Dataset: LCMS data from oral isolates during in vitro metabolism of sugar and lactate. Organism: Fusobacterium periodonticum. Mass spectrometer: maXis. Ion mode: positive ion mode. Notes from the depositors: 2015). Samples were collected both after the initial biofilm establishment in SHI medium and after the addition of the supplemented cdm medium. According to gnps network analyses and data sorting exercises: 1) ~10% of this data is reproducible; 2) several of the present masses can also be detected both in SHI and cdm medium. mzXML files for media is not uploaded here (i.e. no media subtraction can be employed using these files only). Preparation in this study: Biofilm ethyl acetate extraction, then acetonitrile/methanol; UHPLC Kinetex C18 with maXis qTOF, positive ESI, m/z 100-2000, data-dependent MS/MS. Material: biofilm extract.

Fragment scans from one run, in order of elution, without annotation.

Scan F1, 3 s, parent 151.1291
≤ 15 %: 90.972; 105.059; 106.992; 108.079; 110.008; 110.974; 110.995; 115.056; 117.060; 130.059; 132.005; 134.983; 136.110
> 15 %: 120.079; 134.098; 135.104; 151.130

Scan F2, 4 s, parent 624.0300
≤ 15 %: 393.969; 415.974; 455.989; 475.993; 477.987; 558.013
> 15 %: 540.007; 622.030

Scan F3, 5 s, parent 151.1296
≤ 15 %: 103.049; 107.074; 111.975; 115.051; 120.079; 132.004; 133.087; 135.001; 136.108; 142.962; 149.121
> 15 %: 134.094; 135.104; 151.131

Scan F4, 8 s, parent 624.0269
≤ 15 %: 393.967; 455.984; 475.993; 477.988; 540.005; 558.016
> 15 %: 622.028

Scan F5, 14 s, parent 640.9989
> 15 %: 304.902; 417.434; 419.890; 437.788; 447.351; 458.055; 489.113; 490.942; 492.354; 492.787; 520.005; 539.135; 557.834; 572.339; 572.867; 603.026; 622.018; 640.996

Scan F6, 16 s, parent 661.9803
≤ 15 %: 203.051; 259.872; 285.997; 298.902; 351.010; 352.346; 365.113; 382.874; 433.938; 464.836; 468.830; 492.010; 496.948; 518.855; 550.703; 615.039; 661.983
> 15 %: 659.987

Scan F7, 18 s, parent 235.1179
≤ 15 %: 110.974; 137.042; 145.020; 188.940
> 15 %: 110.072; 124.094; 131.001; 136.933; 137.074; 149.013; 160.959; 163.976; 172.987; 185.040; 189.004; 195.023; 203.132; 235.119

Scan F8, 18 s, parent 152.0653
≤ 15 %: 98.975; 119.016; 120.083; 134.095; 135.029; 136.108; 136.930; 144.919
> 15 %: 135.103; 150.127

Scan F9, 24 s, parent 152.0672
≤ 15 %: 94.068; 110.033; 114.998; 116.968; 120.084; 121.085; 132.005; 134.059; 135.037; 136.016; 136.930
> 15 %: 134.095; 135.104; 136.107; 150.127

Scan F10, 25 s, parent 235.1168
≤ 15 %: 99.987; 124.956; 128.984; 131.002; 139.015; 149.065; 160.028; 162.102; 167.117; 182.999; 189.044; 193.110; 196.970; 207.128; 212.949; 214.940
> 15 %: 110.070; 235.118

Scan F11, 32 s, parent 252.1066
≤ 15 %: 119.030; 136.927; 137.872; 143.984; 145.015; 149.926; 150.963; 163.135; 167.181; 177.983; 195.109; 202.005; 210.017; 212.981; 213.920; 232.873; 232.937
> 15 %: 136.061

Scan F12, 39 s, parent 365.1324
≤ 15 %: 202.959; 251.023; 260.081; 278.959; 292.935; 294.832; 298.919; 324.232; 326.055; 326.210; 327.232; 328.966; 332.865; 335.867; 344.157; 347.143; 361.248
> 15 %: 365.135

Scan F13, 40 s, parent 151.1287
≤ 15 %: 104.009; 120.080; 121.085; 136.107; 149.089
> 15 %: 134.096; 135.103; 151.129

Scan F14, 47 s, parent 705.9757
≤ 15 %: 411.821; 519.955; 533.879; 537.869; 555.955; 562.011; 568.246; 586.870; 618.771; 622.008
> 15 %: 422.937; 537.910; 602.030; 614.008; 644.011; 644.299; 646.020; 662.980

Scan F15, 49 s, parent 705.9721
≤ 15 %: 379.873; 465.952; 467.801; 517.996; 535.296; 549.908; 596.242; 610.054; 614.758; 627.859; 637.963; 646.010; 648.760; 668.022; 683.876
> 15 %: 602.019; 644.008; 645.008

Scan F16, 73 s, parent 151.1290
≤ 15 %: 90.974; 92.050; 93.068; 119.071; 120.082; 122.951; 127.092; 132.006; 133.029; 136.832; 140.000; 148.112
> 15 %: 134.096; 135.103; 136.107; 151.130

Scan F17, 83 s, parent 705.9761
≤ 15 %: 113.019; 264.121; 293.947; 413.459; 422.946; 441.226; 462.928; 500.940; 582.044; 602.025; 622.033; 645.970; 661.167; 685.985; 695.741
> 15 %: 644.010; 645.015; 705.978

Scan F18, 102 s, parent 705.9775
≤ 15 %: 135.001; 308.988; 395.389; 425.372; 457.970; 531.903; 539.999; 548.854; 582.017; 602.026; 610.787; 637.962; 644.726; 645.009; 646.008; 668.176; 705.979
> 15 %: 644.008

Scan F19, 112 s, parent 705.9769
≤ 15 %: 135.008; 240.966; 293.078; 338.114; 401.240; 402.417; 411.462; 454.115; 463.948; 582.027; 602.011; 617.193; 645.060; 646.016; 686.105
> 15 %: 644.008; 645.012; 705.978

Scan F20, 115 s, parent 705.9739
≤ 15 %: 267.932; 460.858; 485.107; 518.019; 573.968; 602.014; 603.036; 614.136; 634.464; 659.930; 690.057
> 15 %: 419.217; 443.771; 478.280; 622.028; 644.012; 645.006; 705.979

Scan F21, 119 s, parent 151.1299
≤ 15 %: 88.011; 90.974; 106.069; 112.988; 120.075; 124.014; 128.970; 132.001; 136.103; 136.960; 139.092; 144.020
> 15 %: 134.096; 135.103; 151.131

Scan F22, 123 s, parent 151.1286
≤ 15 %: 90.978; 93.057; 94.062; 104.046; 106.004; 106.062; 107.004; 110.977; 116.987; 120.079; 122.019; 132.003; 132.074; 134.948; 136.108
> 15 %: 134.096; 135.104; 151.128

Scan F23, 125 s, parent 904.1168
≤ 15 %: 283.013; 284.104; 285.107; 484.875; 527.013; 595.023; 644.909; 646.004; 648.735; 699.842; 734.845; 803.971; 816.541; 821.377; 877.300
> 15 %: 283.102; 644.012; 645.010

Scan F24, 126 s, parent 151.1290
≤ 15 %: 91.052; 93.078; 99.007; 106.061; 108.073; 110.974; 120.079; 121.080; 122.100; 128.016; 129.024; 130.012; 132.004; 134.941; 136.104
> 15 %: 134.095; 135.104; 151.130

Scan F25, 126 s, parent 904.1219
≤ 15 %: 186.921; 283.197; 284.119; 400.965; 442.891; 518.418; 573.006; 608.866; 623.011; 644.298; 645.995; 778.786; 798.939; 861.818; 861.935
> 15 %: 283.102; 644.009; 645.004

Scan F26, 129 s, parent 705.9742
≤ 15 %: 381.905; 385.421; 407.869; 428.415; 528.252; 536.117; 562.969; 579.968; 596.966; 599.571; 603.031; 627.540; 646.012; 666.974
> 15 %: 602.016; 644.007; 645.021; 705.972

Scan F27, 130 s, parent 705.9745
≤ 15 %: 102.934; 207.028; 208.923; 380.976; 398.478; 401.009; 482.914; 533.843; 544.044; 562.049; 582.040; 614.877; 640.484; 643.055; 645.015; 645.061; 684.991
> 15 %: 644.012

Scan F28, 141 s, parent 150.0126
≤ 15 %: 92.959; 106.063; 106.079; 107.072; 107.090; 110.976; 119.017; 128.983; 129.950; 132.001; 134.842; 138.064; 142.995; 146.994; 148.109
> 15 %: 134.096; 135.102; 136.109

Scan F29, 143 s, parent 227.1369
≤ 15 %: 103.950; 114.053; 128.938; 131.005; 136.927; 138.984; 141.956; 145.926; 146.129; 153.101; 155.119; 163.941; 181.100; 187.166; 204.957; 221.081
> 15 %: 125.070; 227.139

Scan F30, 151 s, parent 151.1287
≤ 15 %: 91.052; 92.055; 97.062; 102.950; 106.069; 116.931; 118.066; 120.079; 121.084; 122.100; 124.991; 132.004; 134.939; 136.110; 138.092
> 15 %: 134.095; 135.103; 151.129

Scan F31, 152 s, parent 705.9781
≤ 15 %: 433.886; 461.978; 481.410; 482.874; 484.923; 501.479; 550.133; 557.979; 569.880; 602.030; 603.050; 625.945; 634.990; 645.013; 645.992; 646.038; 705.982
> 15 %: 644.009

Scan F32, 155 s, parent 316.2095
≤ 15 %: 101.947; 123.114; 152.857; 158.055; 170.057; 186.907; 192.999; 194.953; 213.888; 222.074; 239.045; 255.161; 273.133; 276.922; 285.066; 293.896
> 15 %: 102.089; 316.210

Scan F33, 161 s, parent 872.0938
≤ 15 %: 135.003; 247.094; 253.083; 329.016; 393.946; 486.441; 510.899; 550.992; 588.883; 622.016; 627.734; 646.014; 686.914; 717.863; 785.925
> 15 %: 251.081; 644.009; 645.013

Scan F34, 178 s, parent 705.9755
≤ 15 %: 298.252; 315.003; 350.306; 397.879; 413.249; 416.955; 477.993; 483.859; 494.387; 523.788; 559.221; 602.014; 603.921; 622.031; 645.991; 705.969
> 15 %: 644.013; 645.018

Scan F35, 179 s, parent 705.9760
≤ 15 %: 244.934; 302.983; 352.941; 448.969; 470.880; 490.801; 492.919; 498.280; 517.995; 592.991; 602.039; 622.052; 645.981; 646.031; 652.995; 673.078
> 15 %: 644.010; 645.021

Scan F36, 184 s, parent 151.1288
≤ 15 %: 107.084; 110.007; 110.974; 111.009; 116.931; 116.970; 119.073; 122.096; 124.017; 127.984; 132.007; 134.941; 136.106; 139.088
> 15 %: 120.079; 134.096; 135.104; 151.130

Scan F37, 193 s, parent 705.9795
≤ 15 %: 301.972; 412.941; 440.929; 487.956; 512.855; 518.431; 518.853; 528.403; 536.942; 537.860; 602.015; 617.079; 622.028; 646.016; 649.760; 667.508
> 15 %: 644.007; 645.016

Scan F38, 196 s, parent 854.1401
≤ 15 %: 188.913; 235.092; 279.003; 441.306; 444.359; 455.988; 478.520; 518.849; 546.428; 569.870; 643.459; 724.705; 851.029
> 15 %: 233.083; 644.008; 645.011; 677.003; 705.429

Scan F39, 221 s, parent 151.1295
≤ 15 %: 93.068; 94.064; 96.080; 100.955; 105.057; 110.008; 110.974; 122.061; 123.101; 132.002; 135.140; 137.118; 148.114
> 15 %: 120.080; 134.095; 135.103; 136.105; 151.131

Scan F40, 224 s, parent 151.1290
≤ 15 %: 99.985; 104.011; 107.068; 115.962; 116.978; 119.073; 120.080; 121.082; 122.091; 122.964; 128.018; 132.003; 133.003; 134.941
> 15 %: 134.095; 135.103; 136.108; 151.131

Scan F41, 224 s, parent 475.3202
≤ 15 %: 212.012; 221.117; 243.966; 278.099; 289.102; 306.882; 311.130; 319.911; 320.139; 355.030; 368.142; 392.955; 398.045; 426.251; 429.087; 467.745
> 15 %: 101.951; 475.325

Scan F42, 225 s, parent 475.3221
≤ 15 %: 136.916; 214.925; 233.150; 267.105; 269.965; 311.916; 319.101; 319.893; 328.085; 369.947; 391.088; 411.910; 417.983; 432.466; 435.243; 452.547; 455.040
> 15 %: 475.325

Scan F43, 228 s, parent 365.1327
≤ 15 %: 143.083; 156.944; 159.010; 197.972; 211.155; 223.916; 247.933; 262.074; 298.997; 301.080; 316.967; 319.096; 323.871; 324.103; 331.175; 337.968
> 15 %: 240.935; 365.133

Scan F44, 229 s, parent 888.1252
≤ 15 %: 265.141; 329.952; 400.977; 476.454; 485.055; 554.919; 565.773; 570.926; 645.996; 650.257; 666.532; 675.005; 679.309; 711.919; 786.338
> 15 %: 267.106; 644.009; 645.010

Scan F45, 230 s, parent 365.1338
> 15 %: 126.001; 175.921; 178.895; 188.989; 199.116; 212.987; 248.987; 257.970; 271.085; 280.907; 281.064; 302.973; 305.006; 319.950; 324.236; 338.096; 360.027; 365.136

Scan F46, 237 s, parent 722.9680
≤ 15 %: 358.040; 372.971; 380.968; 392.987; 412.860; 422.430; 494.870; 496.909; 549.970; 552.769; 582.362; 585.064; 590.401; 612.633; 622.018; 642.858; 645.015
> 15 %: 644.007

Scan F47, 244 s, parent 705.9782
≤ 15 %: 405.918; 413.900; 438.926; 440.854; 446.833; 448.130; 551.880; 565.901; 576.990; 589.144; 615.982; 638.360; 645.081; 657.989; 686.241
> 15 %: 644.009; 645.014; 705.971

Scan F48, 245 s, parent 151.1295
≤ 15 %: 105.071; 107.068; 110.008; 110.976; 118.059; 119.071; 121.083; 128.013; 129.996; 132.000; 138.092; 151.130
> 15 %: 120.080; 134.096; 135.103; 136.107

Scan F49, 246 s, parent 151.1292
≤ 15 %: 89.963; 105.058; 108.087; 111.006; 119.080; 120.079; 121.085; 122.014; 123.948; 124.983; 132.004; 136.171; 136.867; 148.113
> 15 %: 134.096; 135.103; 136.103; 151.130

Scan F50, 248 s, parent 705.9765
≤ 15 %: 176.941; 306.280; 345.229; 360.235; 373.006; 382.932; 481.742; 522.896; 540.897; 559.701; 561.209; 569.376; 705.976
> 15 %: 401.328; 550.007; 644.012; 645.005; 646.017

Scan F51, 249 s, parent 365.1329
≤ 15 %: 100.995; 128.983; 174.901; 179.041; 190.860; 214.911; 236.964; 240.235; 272.992; 297.006; 311.189; 317.935; 320.014; 320.050; 326.933; 349.014; 352.036
> 15 %: 365.136

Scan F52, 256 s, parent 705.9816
≤ 15 %: 184.072; 346.669; 400.910; 408.831; 441.921; 470.470; 474.918; 526.863; 582.372; 602.025; 606.933; 622.045; 641.815; 651.369; 665.957; 705.972
> 15 %: 644.009; 645.015

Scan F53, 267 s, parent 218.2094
≤ 15 %: 106.088; 120.997; 135.110; 136.927; 140.085; 146.999; 154.117; 156.989; 163.995; 165.989; 170.957; 174.988; 179.100; 182.109; 183.953; 200.198; 214.978
> 15 %: 218.209

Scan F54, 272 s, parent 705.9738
≤ 15 %: 369.228; 382.901; 408.098; 424.823; 485.134; 485.511; 492.389; 543.993; 579.872; 602.034; 608.502; 615.029; 665.987; 668.836
> 15 %: 603.441; 631.570; 644.008; 645.015

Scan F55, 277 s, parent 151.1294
≤ 15 %: 105.053; 122.097; 132.006; 134.909; 135.123; 136.110; 136.906; 137.118; 141.997; 149.123
> 15 %: 120.080; 134.095; 135.103; 151.129

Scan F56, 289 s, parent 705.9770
≤ 15 %: 194.923; 327.192; 364.801; 426.963; 486.459; 511.891; 529.928; 551.693; 581.992; 588.178; 601.400; 601.999; 612.427; 617.846
> 15 %: 610.970; 644.012; 645.014; 705.985

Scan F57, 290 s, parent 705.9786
≤ 15 %: 135.001; 293.106; 303.968; 314.156; 387.820; 413.212; 437.156; 450.949; 461.863; 591.954; 602.018; 617.465; 644.823; 651.892; 660.856; 662.018
> 15 %: 581.944; 644.007

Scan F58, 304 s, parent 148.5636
≤ 15 %: 106.003; 106.064; 107.072; 115.053; 118.064; 120.080; 122.089; 124.014; 124.052; 128.950; 128.981; 136.107; 136.981; 137.165; 139.057; 147.029
> 15 %: 134.096; 135.104

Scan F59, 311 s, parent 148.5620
≤ 15 %: 104.054; 106.002; 106.020; 107.070; 110.011; 110.974; 119.071; 120.081; 124.015; 130.003; 131.929; 133.066; 136.107; 142.027; 147.030
> 15 %: 134.096; 135.104

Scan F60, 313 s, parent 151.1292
≤ 15 %: 90.974; 94.077; 95.072; 106.006; 107.077; 110.976; 120.080; 121.088; 122.100; 132.004; 134.942; 138.092; 141.005; 148.109
> 15 %: 134.096; 135.104; 136.108; 151.130
